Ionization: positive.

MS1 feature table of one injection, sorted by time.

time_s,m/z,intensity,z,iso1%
139,446.079,9.6e4,-,-
139,313.176,7.2e4,-,-
139,237.160,7.1e4,-,-
139,158.118,5.3e4,-,-
139,505.097,4.9e4,-,-
141,461.049,1.2e5,-,-
141,300.289,7.4e4,-,-
141,371.315,5.9e4,-,-
144,256.175,2.4e5,-,-
144,428.084,2.1e5,-,-
144,215.055,1.3e5,-,-
144,196.097,1.1e5,-,-
144,524.209,9.7e4,-,-
144,248.169,9.4e4,-,-
144,258.169,7.7e4,-,-
144,370.258,7.0e4,-,-
144,483.031,4.4e4,-,-
145,465.151,3.5e5,1,16
145,192.159,2.8e5,-,-
145,244.081,2.8e5,-,-
145,539.200,1.8e5,-,-
145,212.149,1.6e5,-,-
145,451.062,1.6e5,-,-
145,444.079,1.3e5,-,-
145,467.058,1.2e5,-,-
145,183.149,1.1e5,-,-
145,400.243,1.1e5,-,-
145,139.123,1.0e5,-,-
145,207.124,1.0e5,-,-
145,481.147,9.7e4,-,-
145,462.102,9.5e4,-,-
145,522.210,9.4e4,-,-
145,526.158,8.3e4,-,-
145,384.237,7.6e4,-,-
145,243.047,5.9e4,-,-
145,409.269,5.6e4,-,-
145,274.092,5.0e4,-,-
147,357.087,1.5e5,-,-
147,216.159,1.4e5,-,-
147,464.155,9.3e4,-,-
147,296.233,8.9e4,-,-
147,155.045,8.7e4,-,-
147,177.112,6.2e4,-,-
147,129.102,6.1e4,-,-
147,458.150,5.9e4,-,-
147,267.170,4.8e4,-,-
148,523.205,4.5e5,-,-
148,199.071,4.2e5,-,-
148,254.087,3.4e5,-,-
148,203.055,2.0e5,-,-
148,221.065,1.2e5,-,-
148,185.056,1.1e5,-,-
148,510.162,1.0e5,-,-
148,333.334,7.3e4,-,-
148,215.066,6.7e4,-,-
148,367.093,6.0e4,-,-
148,142.123,4.6e4,-,-
148,128.071,4.3e4,-,-
150,114.091,2.0e5,-,-
150,543.184,1.1e5,-,-
150,565.165,9.9e4,-,-
150,222.052,9.8e4,-,-
150,139.087,9.4e4,-,-
150,169.134,9.2e4,-,-
150,133.086,6.1e4,-,-
150,215.103,5.6e4,-,-
151,569.210,1.4e5,-,-
151,600.240,1.3e5,-,-
151,302.098,9.6e4,-,-
151,229.154,5.4e4,-,-
151,227.175,5.3e4,-,-
151,495.131,4.8e4,-,-
151,818.637,4.6e4,-,-
153,501.161,4.3e5,-,-
153,138.091,2.3e5,-,-
153,506.116,1.4e5,-,-
153,255.061,8.7e4,-,-
153,457.075,7.6e4,-,-
153,610.175,7.5e4,-,-
153,556.167,6.1e4,-,-
153,172.097,5.1e4,-,-
153,588.194,4.7e4,-,-
153,538.161,4.7e4,-,-
153,266.087,4.1e4,-,-
154,474.090,2.8e5,-,-
154,439.108,2.5e5,-,-
154,451.123,1.3e5,-,-
154,198.053,7.8e4,-,-
154,95.024,6.0e4,-,-
154,189.039,4.2e4,-,-
156,168.123,2.6e5,-,-
156,518.188,2.0e5,-,-
156,130.086,1.8e5,-,-
156,181.026,1.5e5,-,-
156,545.069,1.3e5,-,-
156,523.143,1.0e5,-,-
156,84.620,9.8e4,-,-
156,496.127,9.0e4,-,-
156,230.066,7.3e4,-,-
156,194.081,5.7e4,-,-
